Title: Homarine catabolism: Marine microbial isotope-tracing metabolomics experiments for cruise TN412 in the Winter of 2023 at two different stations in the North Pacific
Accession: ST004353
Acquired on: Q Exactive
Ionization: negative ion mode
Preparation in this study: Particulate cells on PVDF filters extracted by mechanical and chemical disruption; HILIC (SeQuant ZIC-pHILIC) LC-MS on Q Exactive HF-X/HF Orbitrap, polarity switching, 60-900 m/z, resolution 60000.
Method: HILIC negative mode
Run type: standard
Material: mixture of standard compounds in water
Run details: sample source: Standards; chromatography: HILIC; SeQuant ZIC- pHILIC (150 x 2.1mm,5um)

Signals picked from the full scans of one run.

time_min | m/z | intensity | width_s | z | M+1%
15.64 | 178.073 | 4.5e4 | 9 | - | -
15.66 | 61.017 | 3.7e5 | 5 | - | -
15.66 | 100.039 | 1.1e5 | 19 | - | -
15.66 | 222.915 | 4.0e4 | 18 | - | -
15.67 | 107.024 | 4.6e5 | 24 | - | -
15.67 | 111.008 | 4.3e5 | 10 | - | -
15.67 | 157.011 | 7.3e4 | 37 | - | -
15.67 | 124.059 | 6.8e4 | 31 | - | -
15.67 | 149.082 | 6.0e4 | 14 | - | -
15.67 | 158.054 | 5.9e4 | 20 | - | -
15.67 | 257.116 | 5.0e4 | 6 | - | -
15.67 | 108.032 | 4.9e4 | 19 | - | -
15.67 | 69.016 | 4.6e4 | 7 | - | -
15.67 | 119.043 | 3.9e4 | 7 | - | -
15.70 | 172.070 | 6.3e4 | 69 | - | -
15.70 | 150.959 | 5.0e4 | 23 | - | -
15.72 | 61.115 | 2.0e5 | 15 | - | -
15.72 | 61.027 | 8.6e4 | 32 | - | -
15.73 | 174.974 | 4.1e4 | 12 | - | -
15.75 | 141.066 | 5.8e4 | 6 | - | -
15.75 | 117.091 | 5.4e4 | 70 | - | -
15.76 | 76.990 | 3.3e5 | 69 | - | -
15.76 | 112.050 | 6.5e4 | 13 | - | -
15.78 | 157.015 | 3.2e5 | 172 | - | -
15.78 | 158.007 | 2.3e5 | 189 | - | -
15.78 | 210.059 | 1.4e5 | 46 | - | -
15.78 | 136.939 | 4.1e4 | 12 | - | -
15.79 | 241.084 | 5.8e4 | 16 | - | -
15.79 | 212.132 | 4.6e4 | 74 | - | -
15.81 | 213.074 | 1.6e5 | 24 | - | -
15.83 | 93.019 | 4.7e4 | 12 | - | -
15.84 | 121.028 | 1.4e5 | 48 | - | -
15.84 | 143.107 | 1.2e5 | 123 | - | -
15.84 | 92.026 | 4.3e4 | 4 | - | -
15.84 | 153.066 | 4.2e4 | 11 | - | -
15.84 | 168.041 | 4.0e4 | 6 | - | -
15.86 | 170.047 | 6.6e4 | 72 | - | -
15.86 | 280.906 | 5.5e4 | 73 | - | -
15.90 | 238.949 | 6.9e4 | 67 | - | -
15.90 | 188.954 | 6.7e4 | 75 | - | -
15.90 | 168.077 | 5.5e4 | 6 | - | -
15.90 | 224.094 | 5.0e4 | 23 | - | -
15.90 | 187.073 | 5.0e4 | 12 | - | -
15.90 | 181.073 | 4.0e4 | 13 | - | -
15.93 | 115.039 | 9.2e4 | 84 | - | -
15.93 | 69.016 | 5.5e4 | 8 | - | -
15.93 | 212.989 | 5.3e4 | 6 | - | -
15.93 | 182.056 | 4.9e4 | 11 | - | -
15.93 | 93.020 | 4.8e4 | 15 | - | -
15.93 | 217.084 | 4.7e4 | 10 | - | -
15.93 | 83.032 | 4.6e4 | 11 | - | -
15.93 | 107.060 | 4.1e4 | 28 | - | -
15.95 | 322.919 | 4.1e4 | 5 | - | -
15.96 | 101.034 | 6.8e4 | 30 | - | -
15.96 | 242.105 | 6.4e4 | 27 | - | -
15.96 | 246.930 | 5.3e4 | 29 | - | -
15.96 | 155.045 | 4.7e4 | 20 | - | -
15.96 | 61.037 | 4.6e4 | 13 | - | -
15.96 | 227.105 | 4.3e4 | 6 | - | -
15.96 | 149.071 | 4.1e4 | 10 | - | -
15.98 | 180.957 | 1.5e5 | 38 | - | -
16.00 | 80.011 | 7.5e4 | 45 | - | -
16.01 | 103.029 | 5.1e4 | 12 | - | -
16.01 | 144.975 | 4.1e4 | 8 | - | -
16.04 | 100.984 | 2.7e5 | 50 | - | -
16.04 | 122.967 | 9.9e4 | 9 | - | -
16.04 | 162.959 | 9.0e4 | 15 | - | -
16.04 | 152.082 | 4.9e4 | 31 | - | -
16.06 | 94.963 | 6.5e4 | 15 | - | -
16.06 | 107.049 | 3.9e4 | 16 | - | -
16.09 | 123.067 | 6.0e4 | 29 | - | -
16.09 | 164.057 | 4.3e4 | 22 | - | -
16.10 | 96.044 | 6.2e4 | 61 | - | -
16.10 | 158.054 | 5.9e4 | 31 | - | -
16.12 | 140.965 | 2.5e5 | 62 | - | -
16.12 | 230.105 | 8.9e4 | 66 | - | -
16.12 | 61.027 | 8.5e4 | 26 | - | -
16.12 | 160.070 | 5.1e4 | 18 | - | -
16.12 | 227.105 | 4.6e4 | 8 | - | -
16.13 | 107.037 | 1.6e5 | 23 | - | -
16.13 | 169.051 | 1.4e5 | 22 | - | -
16.13 | 229.084 | 9.1e4 | 19 | - | -
16.13 | 190.062 | 7.9e4 | 19 | - | -
16.13 | 241.085 | 7.7e4 | 7 | - | -
16.13 | 201.089 | 7.2e4 | 37 | - | -
16.13 | 165.041 | 7.1e4 | 22 | - | -
16.13 | 162.030 | 7.1e4 | 20 | - | -
16.13 | 240.089 | 7.0e4 | 33 | - | -
16.13 | 267.100 | 6.4e4 | 7 | - | -
16.13 | 226.073 | 6.3e4 | 50 | - | -
16.13 | 237.871 | 5.6e4 | 16 | - | -
16.13 | 134.054 | 4.8e4 | 7 | - | -
16.13 | 152.034 | 4.5e4 | 9 | - | -
16.13 | 144.019 | 4.5e4 | 14 | - | -
16.13 | 206.068 | 4.2e4 | 6 | - | -
16.13 | 156.041 | 4.2e4 | 7 | - | -
16.16 | 213.089 | 9.5e4 | 11 | - | -
16.16 | 238.870 | 6.3e4 | 18 | - | -
16.16 | 232.084 | 5.7e4 | 39 | - | -
16.16 | 219.088 | 5.6e4 | 25 | - | -
16.16 | 182.056 | 4.9e4 | 10 | - | -
16.18 | 172.976 | 1.4e5 | 228 | - | -
16.18 | 153.030 | 6.7e4 | 59 | - | -
16.18 | 178.073 | 6.0e4 | 52 | - | -
16.18 | 237.124 | 5.6e4 | 18 | - | -
16.18 | 187.073 | 5.4e4 | 17 | - | -
16.18 | 176.065 | 5.0e4 | 15 | - | -
16.18 | 234.872 | 4.9e4 | 6 | - | -
16.18 | 223.074 | 4.6e4 | 8 | - | -
16.18 | 207.953 | 4.3e4 | 18 | - | -
16.20 | 240.871 | 7.3e4 | 19 | - | -
16.20 | 119.048 | 6.1e4 | 108 | - | -
16.20 | 149.962 | 5.9e4 | 80 | - | -
16.20 | 211.911 | 5.8e4 | 8 | - | -
16.20 | 135.038 | 4.9e4 | 19 | - | -
16.20 | 186.067 | 4.4e4 | 6 | - | -
16.21 | 103.029 | 7.4e4 | 15 | - | -
16.21 | 164.057 | 6.1e4 | 10 | - | -
16.21 | 102.027 | 5.9e4 | 34 | - | -
16.21 | 92.026 | 5.3e4 | 27 | - | -
16.23 | 141.066 | 6.1e4 | 50 | - | -
16.23 | 109.003 | 4.0e4 | 14 | - | -
16.24 | 64.005 | 5.9e4 | 6 | - | -
16.24 | 96.032 | 5.0e4 | 23 | - | -
16.24 | 197.083 | 5.0e4 | 14 | - | -
16.26 | 61.017 | 4.2e5 | 13 | - | -
16.26 | 61.001 | 4.0e5 | 23 | - | -
16.26 | 160.070 | 5.1e4 | 4 | - | -
16.26 | 155.045 | 5.1e4 | 11 | - | -
16.26 | 148.112 | 4.7e4 | 36 | - | -
16.27 | 112.051 | 6.8e4 | 31 | - | -
16.27 | 93.028 | 6.6e4 | 49 | - | -
16.27 | 215.009 | 5.6e4 | 94 | - | -
16.27 | 110.037 | 5.0e4 | 20 | - | -
16.29 | 99.055 | 5.9e4 | 32 | - | -
16.29 | 215.068 | 4.9e4 | 37 | - | -
16.29 | 144.019 | 4.4e4 | 13 | - | -
16.29 | 322.919 | 4.2e4 | 18 | - | -
16.30 | 87.044 | 2.5e5 | 553 | - | -
16.30 | 187.098 | 5.7e4 | 23 | - | -
16.30 | 173.977 | 5.1e4 | 11 | - | -
16.32 | 94.040 | 1.1e5 | 26 | - | -
16.32 | 146.046 | 7.3e4 | 15 | - | -
16.32 | 167.057 | 7.1e4 | 30 | - | -
16.32 | 96.019 | 6.5e4 | 21 | - | -
16.32 | 190.081 | 5.9e4 | 19 | - | -
16.32 | 134.054 | 5.3e4 | 29 | - | -
16.32 | 218.068 | 5.2e4 | 29 | - | -
16.32 | 192.077 | 4.9e4 | 19 | - | -
16.32 | 146.024 | 4.3e4 | 9 | - | -
16.32 | 126.019 | 3.9e4 | 15 | - | -
16.33 | 97.003 | 9.1e4 | 21 | - | -
16.33 | 139.062 | 6.9e4 | 22 | - | -
16.33 | 207.088 | 6.6e4 | 53 | - | -
16.33 | 242.105 | 6.5e4 | 33 | - | -
16.33 | 93.020 | 5.0e4 | 25 | - | -
16.33 | 88.003 | 4.2e4 | 15 | - | -
16.33 | 257.116 | 3.9e4 | 16 | - | -
16.37 | 214.081 | 1.2e5 | 20 | - | -
16.37 | 215.094 | 7.4e4 | 47 | - | -
16.37 | 208.950 | 5.7e4 | 19 | - | -
16.37 | 99.008 | 5.1e4 | 16 | - | -
16.37 | 223.073 | 4.8e4 | 18 | - | -
16.37 | 124.014 | 4.7e4 | 16 | - | -
16.37 | 129.045 | 4.2e4 | 26 | - | -
16.38 | 212.018 | 4.8e4 | 30 | - | -
16.41 | 103.029 | 5.7e4 | 29 | - | -
16.41 | 112.998 | 4.3e4 | 19 | - | -
16.43 | 148.961 | 3.2e5 | 221 | - | -
16.46 | 129.091 | 9.3e4 | 40 | - | -
16.46 | 124.059 | 4.2e4 | 27 | - | -
16.47 | 156.056 | 1.3e5 | 15 | - | -
16.47 | 210.078 | 1.2e5 | 10 | - | -
16.47 | 66.017 | 1.1e5 | 14 | - | -
16.47 | 217.073 | 8.8e4 | 31 | - | -
16.47 | 243.100 | 8.2e4 | 31 | - | -
16.47 | 226.073 | 6.0e4 | 26 | - | -
16.47 | 240.089 | 5.9e4 | 21 | - | -
16.47 | 135.038 | 5.7e4 | 36 | - | -
16.47 | 149.071 | 4.6e4 | 34 | - | -
16.47 | 126.019 | 4.0e4 | 10 | - | -
16.49 | 140.046 | 1.9e5 | 40 | - | -
16.49 | 76.003 | 1.9e5 | 14 | - | -
16.49 | 73.016 | 1.6e5 | 38 | - | -
16.49 | 179.057 | 1.1e5 | 50 | - | -
16.49 | 158.035 | 1.0e5 | 17 | - | -
16.49 | 182.047 | 6.3e4 | 32 | - | -
16.49 | 181.072 | 6.2e4 | 13 | - | -
16.49 | 187.073 | 6.1e4 | 20 | - | -
16.49 | 137.071 | 5.9e4 | 56 | - | -
16.49 | 80.024 | 5.7e4 | 30 | - | -
16.49 | 69.016 | 5.4e4 | 18 | - | -
16.49 | 134.059 | 4.3e4 | 18 | - | -
16.49 | 215.069 | 4.3e4 | 13 | - | -
16.49 | 152.034 | 4.1e4 | 8 | - | -
16.49 | 174.042 | 4.0e4 | 19 | - | -
16.50 | 115.075 | 2.1e5 | 217 | - | -
16.50 | 185.046 | 7.8e4 | 28 | - | -
16.50 | 237.089 | 5.9e4 | 75 | - | -
16.50 | 218.068 | 5.6e4 | 15 | - | -
16.50 | 122.054 | 5.5e4 | 22 | - | -
16.50 | 109.003 | 4.9e4 | 16 | - | -
16.50 | 149.082 | 4.7e4 | 33 | - | -
16.50 | 192.077 | 4.6e4 | 14 | - | -
16.50 | 244.084 | 4.2e4 | 13 | - | -
16.52 | 101.060 | 1.5e5 | 125 | - | -
16.52 | 100.039 | 1.3e5 | 60 | - | -
16.52 | 112.051 | 7.1e4 | 14 | - | -
16.52 | 168.077 | 6.1e4 | 20 | - | -
16.52 | 174.974 | 4.9e4 | 52 | - | -
16.52 | 127.014 | 4.6e4 | 13 | - | -
16.54 | 74.024 | 3.0e5 | 157 | - | -
16.54 | 120.019 | 2.1e5 | 67 | - | -
16.54 | 116.034 | 9.6e4 | 7 | - | -
16.54 | 125.071 | 8.8e4 | 13 | - | -
16.54 | 115.050 | 7.5e4 | 38 | - | -
16.54 | 123.038 | 6.4e4 | 44 | - | -
16.54 | 96.019 | 6.3e4 | 14 | - | -
16.54 | 125.054 | 5.3e4 | 13 | - | -
16.54 | 189.041 | 5.3e4 | 9 | - | -
16.54 | 124.014 | 5.2e4 | 10 | - | -
16.54 | 96.032 | 5.0e4 | 8 | - | -
16.54 | 156.041 | 4.6e4 | 13 | - | -
16.54 | 180.041 | 4.4e4 | 9 | - | -
16.54 | 163.070 | 4.3e4 | 11 | - | -
16.54 | 230.068 | 4.1e4 | 8 | - | -
16.55 | 128.034 | 5.5e4 | 28 | - | -
16.57 | 155.045 | 5.2e4 | 12 | - | -
16.57 | 100.998 | 4.3e4 | 5 | - | -
16.58 | 111.055 | 4.2e5 | 39 | - | -
16.58 | 96.056 | 2.4e5 | 27 | - | -
16.58 | 98.035 | 1.9e5 | 31 | - | -
16.58 | 84.019 | 1.9e5 | 50 | - | -
16.58 | 138.030 | 1.7e5 | 19 | - | -
16.58 | 151.062 | 1.2e5 | 30 | - | -
16.58 | 213.089 | 9.1e4 | 15 | - | -
16.58 | 141.030 | 7.6e4 | 32 | - | -
16.58 | 92.013 | 5.9e4 | 23 | - | -
16.58 | 168.041 | 5.7e4 | 34 | - | -
16.58 | 85.003 | 5.6e4 | 20 | - | -
16.58 | 224.094 | 5.3e4 | 21 | - | -
16.58 | 119.043 | 4.9e4 | 59 | - | -
16.58 | 124.053 | 4.6e4 | 6 | - | -
16.58 | 151.070 | 4.6e4 | 12 | - | -
16.60 | 61.017 | 4.2e5 | 10 | - | -
16.60 | 180.077 | 7.4e4 | 56 | - | -
16.60 | 211.912 | 5.5e4 | 11 | - | -
16.60 | 212.236 | 4.5e4 | 6 | - | -
16.61 | 255.100 | 6.1e4 | 33 | - | -
16.61 | 83.032 | 5.8e4 | 10 | - | -
16.61 | 253.085 | 3.9e4 | 13 | - | -
16.63 | 173.009 | 5.5e4 | 15 | - | -
16.63 | 186.067 | 5.4e4 | 6 | - | -
16.64 | 213.074 | 1.4e5 | 13 | - | -
16.64 | 129.018 | 9.5e4 | 12 | - | -
16.64 | 150.959 | 5.3e4 | 22 | - | -
16.64 | 118.926 | 4.4e4 | 14 | - | -
16.64 | 207.953 | 4.4e4 | 8 | - | -
16.64 | 109.051 | 4.1e4 | 17 | - | -
16.66 | 102.027 | 4.5e4 | 24 | - | -
16.67 | 61.001 | 3.0e5 | 6 | - | -
16.67 | 61.017 | 2.1e5 | 24 | - | -
16.69 | 121.029 | 1.2e5 | 52 | - | -
16.69 | 184.007 | 8.0e4 | 32 | - | -
16.69 | 322.919 | 4.2e4 | 43 | - | -
16.71 | 129.055 | 5.2e4 | 27 | - | -
16.71 | 96.976 | 4.1e4 | 29 | - | -
16.72 | 131.082 | 1.2e5 | 22 | - | -
16.74 | 76.990 | 3.6e5 | 79 | - | -
16.74 | 161.092 | 1.4e5 | 20 | - | -
16.74 | 191.019 | 5.6e4 | 10 | - | -
16.75 | 100.984 | 1.4e5 | 39 | - | -
16.77 | 61.027 | 7.4e4 | 30 | - | -
16.77 | 61.036 | 7.4e4 | 16 | - | -
16.78 | 214.081 | 1.5e5 | 7 | - | -
16.78 | 123.030 | 6.2e4 | 10 | - | -
16.78 | 158.055 | 5.2e4 | 11 | - | -
16.78 | 220.084 | 5.0e4 | 18 | - | -
16.78 | 192.077 | 4.7e4 | 12 | - | -
16.78 | 141.020 | 4.1e4 | 7 | - | -
16.78 | 115.003 | 4.0e4 | 6 | - | -
16.80 | 134.960 | 4.8e4 | 18 | - | -
16.81 | 227.105 | 3.9e4 | 10 | - | -
16.83 | 154.061 | 7.8e4 | 9 | - | -
16.83 | 108.032 | 5.9e4 | 52 | - | -
16.83 | 122.054 | 4.2e4 | 11 | - | -
16.84 | 241.084 | 6.0e4 | 8 | - | -
16.84 | 142.962 | 4.7e4 | 24 | - | -
16.84 | 164.057 | 4.6e4 | 7 | - | -
16.84 | 134.046 | 4.5e4 | 6 | - | -
16.84 | 218.105 | 4.5e4 | 9 | - | -
16.86 | 116.034 | 6.9e4 | 6 | - | -
16.86 | 185.046 | 6.4e4 | 14 | - | -
16.86 | 226.073 | 5.5e4 | 9 | - | -
16.86 | 182.047 | 5.3e4 | 8 | - | -
16.86 | 92.013 | 5.2e4 | 9 | - | -
16.86 | 96.044 | 5.0e4 | 10 | - | -
16.86 | 123.067 | 4.8e4 | 11 | - | -
16.86 | 218.068 | 4.8e4 | 7 | - | -
16.86 | 118.004 | 4.6e4 | 8 | - | -
16.86 | 134.059 | 4.6e4 | 5 | - | -
16.86 | 188.094 | 4.6e4 | 7 | - | -
16.86 | 151.070 | 4.1e4 | 11 | - | -
16.88 | 96.056 | 1.7e5 | 10 | - | -
16.88 | 76.003 | 1.4e5 | 9 | - | -
16.88 | 108.039 | 9.7e4 | 6 | - | -
16.88 | 225.089 | 9.4e4 | 10 | - | -
16.88 | 94.040 | 8.5e4 | 9 | - | -
16.88 | 115.014 | 7.6e4 | 14 | - | -
16.88 | 93.028 | 6.8e4 | 9 | - | -
16.88 | 176.057 | 6.5e4 | 12 | - | -
16.88 | 99.055 | 6.5e4 | 6 | - | -
16.88 | 219.088 | 5.2e4 | 7 | - | -
16.88 | 160.070 | 4.8e4 | 6 | - | -
16.88 | 112.050 | 4.7e4 | 6 | - | -
16.88 | 93.020 | 4.5e4 | 6 | - | -
16.88 | 149.082 | 4.4e4 | 14 | - | -
16.88 | 119.048 | 4.3e4 | 5 | - | -
16.89 | 140.965 | 2.0e5 | 293 | - | -
16.95 | 133.984 | 1.5e5 | 101 | - | -
16.97 | 141.066 | 4.3e4 | 18 | - | -
16.97 | 119.035 | 4.1e4 | 28 | - | -
16.97 | 93.017 | 3.9e4 | 7 | - | -
17.00 | 133.040 | 1.3e5 | 7 | - | -
17.02 | 137.054 | 4.0e4 | 6 | - | -
17.05 | 116.034 | 4.0e4 | 6 | - | -
17.06 | 274.909 | 4.8e4 | 8 | - | -
17.08 | 230.967 | 4.2e4 | 43 | - | -
17.09 | 61.004 | 6.1e4 | 39 | - | -
17.11 | 61.017 | 3.2e5 | 9 | - | -
17.11 | 135.944 | 1.3e5 | 7 | - | -
17.11 | 211.912 | 6.9e4 | 14 | - | -
17.13 | 61.001 | 2.7e5 | 7 | - | -
17.13 | 280.906 | 5.7e4 | 37 | - | -
17.13 | 255.100 | 4.2e4 | 15 | - | -
17.13 | 244.925 | 4.1e4 | 7 | - | -
17.16 | 72.992 | 4.0e4 | 19 | - | -
17.17 | 124.051 | 2.3e5 | 13 | - | -
17.17 | 245.914 | 5.7e4 | 25 | - | -
17.17 | 211.074 | 4.6e4 | 9 | - | -
17.19 | 61.017 | 3.7e5 | 10 | - | -
17.19 | 112.998 | 4.4e4 | 12 | - | -
17.19 | 212.235 | 4.0e4 | 19 | - | -
17.21 | 274.909 | 6.0e4 | 8 | - | -
17.21 | 243.100 | 4.2e4 | 12 | - | -
17.22 | 117.928 | 1.6e5 | 74 | - | -
17.22 | 114.933 | 7.5e4 | 74 | - | -
17.27 | 208.950 | 5.7e4 | 13 | - | -
17.27 | 118.926 | 5.1e4 | 53 | - | -
17.27 | 148.062 | 4.5e4 | 23 | - | -
17.27 | 129.030 | 4.5e4 | 22 | - | -
17.27 | 188.094 | 4.4e4 | 27 | - | -
17.28 | 61.036 | 6.6e4 | 84 | - | -
17.28 | 261.913 | 4.5e4 | 8 | - | -
17.31 | 194.905 | 1.2e5 | 62 | - | -
17.31 | 80.916 | 4.0e4 | 11 | - | -
17.34 | 265.910 | 3.9e4 | 7 | - | -
17.36 | 124.051 | 2.9e5 | 10 | - | -
17.36 | 76.987 | 2.0e5 | 5 | - | -
17.36 | 99.925 | 7.0e4 | 82 | - | -
17.36 | 141.030 | 5.6e4 | 19 | - | -
17.36 | 93.045 | 4.9e4 | 13 | - | -
17.36 | 115.050 | 4.6e4 | 21 | - | -
17.36 | 176.046 | 4.5e4 | 31 | - | -
17.36 | 115.014 | 4.3e4 | 23 | - | -
17.36 | 92.026 | 4.3e4 | 9 | - | -
17.36 | 165.041 | 4.1e4 | 13 | - | -
17.38 | 155.035 | 3.9e4 | 18 | - | -
17.39 | 151.050 | 7.3e4 | 15 | - | -
17.39 | 122.071 | 4.2e4 | 38 | - | -
17.41 | 96.976 | 4.1e4 | 14 | - | -
17.42 | 200.057 | 5.1e4 | 9 | - | -
17.42 | 196.062 | 4.5e4 | 12 | - | -
17.42 | 230.105 | 4.5e4 | 10 | - | -
17.44 | 148.112 | 4.1e4 | 42 | - | -
17.45 | 150.959 | 4.9e4 | 79 | - | -
17.47 | 61.002 | 1.6e5 | 7 | - | -
17.48 | 61.115 | 1.4e5 | 7 | - | -
17.48 | 199.062 | 4.5e4 | 12 | - | -
17.48 | 78.918 | 4.0e4 | 9 | - | -
17.50 | 61.027 | 6.1e4 | 20 | - | -
17.50 | 212.236 | 5.3e4 | 11 | - | -
17.52 | 263.912 | 4.2e4 | 19 | - | -
17.53 | 69.008 | 1.9e5 | 51 | - | -
17.53 | 214.081 | 1.1e5 | 6 | - | -
17.53 | 94.040 | 6.7e4 | 41 | - | -
17.56 | 100.984 | 1.3e5 | 221 | - | -
17.58 | 280.906 | 4.5e4 | 35 | - | -
17.58 | 107.037 | 4.5e4 | 15 | - | -
17.61 | 61.115 | 1.4e5 | 5 | - | -
17.64 | 61.017 | 2.6e5 | 11 | - | -
17.66 | 172.007 | 4.5e4 | 8 | - | -
17.67 | 274.909 | 4.1e4 | 11 | - | -
17.69 | 211.073 | 4.6e4 | 12 | - | -
17.69 | 115.014 | 4.4e4 | 12 | - | -
17.70 | 107.024 | 2.9e5 | 24 | - | -
17.70 | 143.035 | 5.4e4 | 33 | - | -
17.70 | 97.003 | 5.1e4 | 7 | - | -
17.70 | 158.035 | 4.6e4 | 10 | - | -
17.70 | 219.088 | 4.5e4 | 7 | - | -
